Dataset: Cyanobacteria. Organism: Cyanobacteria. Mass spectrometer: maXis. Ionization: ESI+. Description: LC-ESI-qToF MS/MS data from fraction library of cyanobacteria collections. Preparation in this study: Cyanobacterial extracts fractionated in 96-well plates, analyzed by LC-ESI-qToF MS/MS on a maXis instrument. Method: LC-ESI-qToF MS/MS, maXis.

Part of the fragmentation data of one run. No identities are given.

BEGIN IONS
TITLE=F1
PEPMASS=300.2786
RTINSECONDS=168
300.2766 100
298.1129 7
259.0338 6
237.0795 6
220.1008 5
171.1322 5
140.1409 5
221.1049 5
298.1414 5
96.0234 4
180.9795 4
276.2142 4
258.9921 4
216.0593 4
199.0470 4
215.0744 4
139.0692 4
141.0549 4
105.0663 4
185.0453 4
263.7329 3
192.9668 3
197.0554 3
211.0622 3
235.1696 3
134.0453 3
224.1411 3
159.1206 3
END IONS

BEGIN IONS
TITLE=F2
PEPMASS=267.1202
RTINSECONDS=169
267.1186 100
242.0363 11
193.0857 11
209.0794 10
145.0735 9
173.0435 8
265.1093 8
176.0121 8
249.1090 8
133.0907 8
151.0775 8
231.0351 8
249.9907 7
109.0574 7
223.0577 7
163.0717 7
189.0989 7
189.1208 7
150.0298 6
219.1481 6
231.0956 6
233.1078 6
194.0882 6
204.9906 6
207.1049 6
206.0892 6
147.0846 6
187.0797 6
END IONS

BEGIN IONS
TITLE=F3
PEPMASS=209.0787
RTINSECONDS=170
209.0774 100
191.0903 9
91.0533 9
166.9966 9
207.1733 8
171.0586 6
195.0848 6
195.1209 6
200.0844 6
133.0492 5
162.0899 5
165.0959 5
186.0538 5
186.0728 5
190.0770 5
112.0079 5
150.0028 5
189.0768 5
122.0196 5
172.0550 5
175.1443 5
140.0284 5
194.9347 5
115.9624 5
175.0416 5
151.0700 5
157.0508 5
180.0620 5
END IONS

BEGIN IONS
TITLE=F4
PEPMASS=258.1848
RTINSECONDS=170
258.1837 100
196.1676 24
199.0322 19
219.0986 17
228.0662 15
109.0677 11
256.1297 10
185.0587 10
187.0760 10
169.0856 10
130.0622 9
143.0642 9
165.1573 9
132.0821 9
189.1234 9
158.1006 8
242.0268 8
209.0312 8
138.1130 8
162.9750 8
200.1398 8
213.0910 8
121.0981 8
134.9541 8
220.1006 8
133.0837 8
178.0831 8
167.0710 7
END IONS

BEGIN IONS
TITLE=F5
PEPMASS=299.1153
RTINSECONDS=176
206.0687 100
193.0141 21
113.0579 14
215.0709 13
207.0714 10
243.0567 9
141.0562 9
297.1196 8
169.0833 7
183.0471 7
211.0277 7
219.1009 6
190.0553 5
226.0472 5
146.9716 5
192.0529 5
199.0629 4
122.0263 4
END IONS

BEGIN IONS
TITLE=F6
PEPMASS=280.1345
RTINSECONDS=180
280.1325 100
252.1381 20
253.1379 9
262.1228 6
210.0921 6
237.1126 4
234.1268 3
250.0792 3
209.0794 3
235.1314 3
235.1005 3
205.1213 2
218.1514 2
248.1049 2
259.0879 2
261.1473 2
221.1175 2
250.1220 2
265.1089 2
197.0412 2
172.0967 2
243.1369 2
278.1778 2
180.9498 2
181.0895 2
259.0463 2
151.1140 2
243.1086 2
END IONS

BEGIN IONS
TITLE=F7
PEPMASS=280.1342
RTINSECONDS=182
280.1324 100
252.1363 23
262.1208 14
210.0892 10
263.1234 9
205.1195 9
253.1362 7
140.9649 7
171.0798 6
205.0958 6
110.0970 6
102.9772 6
131.0797 6
206.0918 6
224.1437 6
234.1270 6
240.9873 6
267.0974 5
245.1175 5
217.1164 5
233.1787 5
159.1153 5
170.0653 5
209.1375 5
220.1034 5
261.1134 5
266.1094 5
278.2055 5
END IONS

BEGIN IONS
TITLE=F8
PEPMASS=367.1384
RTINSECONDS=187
367.1365 100
365.1931 15
205.0835 9
319.1539 5
261.0558 4
125.0571 4
287.1810 4
151.0725 4
188.0520 4
330.1855 4
275.1269 4
291.1478 4
135.0785 4
152.0701 4
221.1266 4
237.0703 4
239.0911 4
240.1047 4
173.1298 4
195.1053 3
321.1949 3
208.1315 3
185.0778 3
251.9392 3
320.1577 3
347.1855 3
207.1363 3
263.0696 3
END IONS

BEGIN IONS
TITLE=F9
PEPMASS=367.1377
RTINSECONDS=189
367.1339 100
365.1899 37
319.1560 13
365.2274 11
273.1823 8
205.0845 8
277.1399 8
329.1410 8
351.1648 8
121.0891 7
149.0609 6
204.1023 6
365.1405 6
365.3560 6
353.1853 6
307.0426 6
319.0899 6
187.0351 6
215.1443 6
193.1381 6
337.9816 6
352.1920 6
161.0621 5
221.1203 5
286.1496 5
320.1504 5
154.9873 5
175.1496 5
END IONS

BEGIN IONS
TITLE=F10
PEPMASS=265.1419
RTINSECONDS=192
265.1401 100
263.1239 16
263.1607 6
227.1049 6
249.1431 6
137.0948 5
148.1168 5
207.0642 5
179.0737 4
165.0905 4
189.0272 4
219.0991 4
247.0436 4
140.0752 4
209.0509 4
251.2030 4
259.0747 4
185.1396 4
191.1017 4
229.1204 4
131.0873 4
170.1156 4
223.9527 4
172.1184 4
211.0818 4
199.0633 4
217.1220 4
248.0301 4
END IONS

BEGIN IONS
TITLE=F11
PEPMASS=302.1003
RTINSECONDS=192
199.1475 100
131.0833 80
117.0708 72
272.0349 56
245.8954 52
147.0335 52
201.0875 51
215.0534 50
171.1109 49
220.0913 49
142.0776 48
290.0714 48
185.8526 47
231.0799 47
136.0457 46
146.0745 46
241.0677 46
189.0819 45
162.0054 44
189.0217 44
240.0918 43
269.1569 43
121.0648 42
123.0483 42
186.0900 42
215.1089 42
97.0303 41
285.1701 41
END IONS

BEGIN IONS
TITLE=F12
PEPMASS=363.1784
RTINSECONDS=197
205.0826 100
315.1179 89
317.1342 82
245.1127 74
165.0515 52
363.1731 45
207.0963 41
199.0696 39
203.0669 25
299.1246 21
259.1263 19
329.1718 19
135.0419 18
163.0363 18
319.1479 17
318.1370 16
175.0713 15
327.1578 15
219.0981 14
316.1189 14
121.0222 13
206.0878 12
204.0700 11
331.1822 11
259.0965 10
330.1729 10
361.1590 10
119.0418 9
END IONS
